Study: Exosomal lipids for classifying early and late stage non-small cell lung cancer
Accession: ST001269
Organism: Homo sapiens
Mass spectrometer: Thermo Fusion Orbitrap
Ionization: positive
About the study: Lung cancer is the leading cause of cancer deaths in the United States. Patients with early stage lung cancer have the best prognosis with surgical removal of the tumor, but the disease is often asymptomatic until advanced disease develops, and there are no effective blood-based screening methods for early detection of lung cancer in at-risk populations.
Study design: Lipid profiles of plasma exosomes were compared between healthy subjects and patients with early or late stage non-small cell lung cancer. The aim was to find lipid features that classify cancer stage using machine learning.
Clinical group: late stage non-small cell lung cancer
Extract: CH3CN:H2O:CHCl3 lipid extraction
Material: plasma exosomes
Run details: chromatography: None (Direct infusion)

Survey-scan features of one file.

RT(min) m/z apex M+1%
3.41 225.112 6.2e5 -
3.41 384.223 6.0e5 -
3.41 911.789 6.0e5 -
3.41 696.438 5.8e5 -
3.41 558.348 5.5e5 -
3.41 888.802 5.5e5 56
3.41 913.805 5.5e5 -
3.41 474.402 5.1e5 -
3.41 505.425 5.0e5 -
3.41 258.170 4.8e5 -
3.41 582.458 4.0e5 -
3.41 253.143 3.9e5 -
3.41 583.470 3.9e5 -
3.41 374.301 3.9e5 -
3.41 267.159 3.6e5 -
3.41 346.222 3.6e5 -
3.41 267.195 3.5e5 -
3.41 269.138 3.5e5 -
3.41 270.315 3.4e5 -
3.41 225.149 3.3e5 -
3.41 191.107 3.2e5 -
3.41 367.196 3.1e5 -
3.41 411.222 3.0e5 -
3.41 629.583 2.8e5 -
3.41 258.243 2.8e5 -
3.41 330.212 2.7e5 -
3.41 636.556 2.5e5 -
3.41 916.797 2.2e5 -
3.41 376.233 2.2e5 -
3.68 189.070 4.9e3 -
3.78 202.081 1.4e3 -
3.78 1203.452 9.6e2 -
3.78 202.073 8.0e2 -
3.78 216.076 5.0e2 -
3.78 203.087 4.7e2 -
3.78 201.640 4.3e2 -
3.88 204.093 1.0e4 -
3.88 200.062 1.4e3 -
3.88 202.085 5.0e2 -
3.88 202.184 4.2e2 -
3.88 202.047 3.3e2 -
3.88 165.070 2.5e2 -
3.98 202.078 7.7e5 -
3.98 201.070 2.6e3 -
3.98 214.065 1.3e3 -
3.98 206.109 7.0e2 -
3.98 203.077 3.8e2 -
4.07 202.080 3.7e3 -
4.07 202.081 1.8e3 -
4.07 205.092 1.2e3 -
4.07 205.088 7.5e2 -
4.55 220.182 9.5e5 -
4.55 195.138 2.9e5 -
4.55 681.996 2.7e5 -
4.64 895.715 6.2e5 -
4.64 914.791 4.3e5 -
4.64 463.146 2.9e5 -
4.64 736.543 2.7e5 -
4.64 647.459 2.6e5 -
4.64 522.355 2.5e5 -
4.64 909.786 2.4e5 -
4.64 362.759 2.1e5 -
4.64 683.491 2.0e5 -
4.64 504.328 2.0e5 -
4.64 914.817 2.0e5 -
4.64 452.385 2.0e5 -
4.64 877.795 2.0e5 -
4.64 923.738 1.9e5 -
4.64 616.462 1.9e5 -
4.64 852.793 1.6e5 -
4.73 549.507 8.3e5 -
4.73 942.823 3.7e5 71
4.73 473.286 2.6e5 -
4.73 905.827 2.3e5 -
4.73 921.722 2.2e5 -
4.73 549.918 1.9e5 -
4.73 913.805 1.8e5 -
4.73 282.279 1.8e5 -
4.73 600.520 1.7e5 -
4.73 255.159 1.7e5 -
4.73 223.133 1.6e5 -
4.73 474.233 1.6e5 -
4.82 881.757 7.6e5 -
4.82 203.143 3.4e5 -
4.82 163.112 2.7e5 -
4.82 373.098 2.5e5 -
4.82 916.806 2.4e5 -
4.82 474.260 2.1e5 -
4.82 237.185 2.1e5 -
4.82 725.521 1.9e5 -
4.82 702.536 1.9e5 -
4.91 330.246 2.7e5 -
4.91 614.484 2.1e5 -
4.91 220.146 2.0e5 -
4.91 664.603 1.9e5 -
5.00 905.836 8.5e5 -
5.00 921.731 7.9e5 -
5.00 940.807 5.7e5 -
5.00 453.167 2.5e5 -
5.00 386.238 2.0e5 -
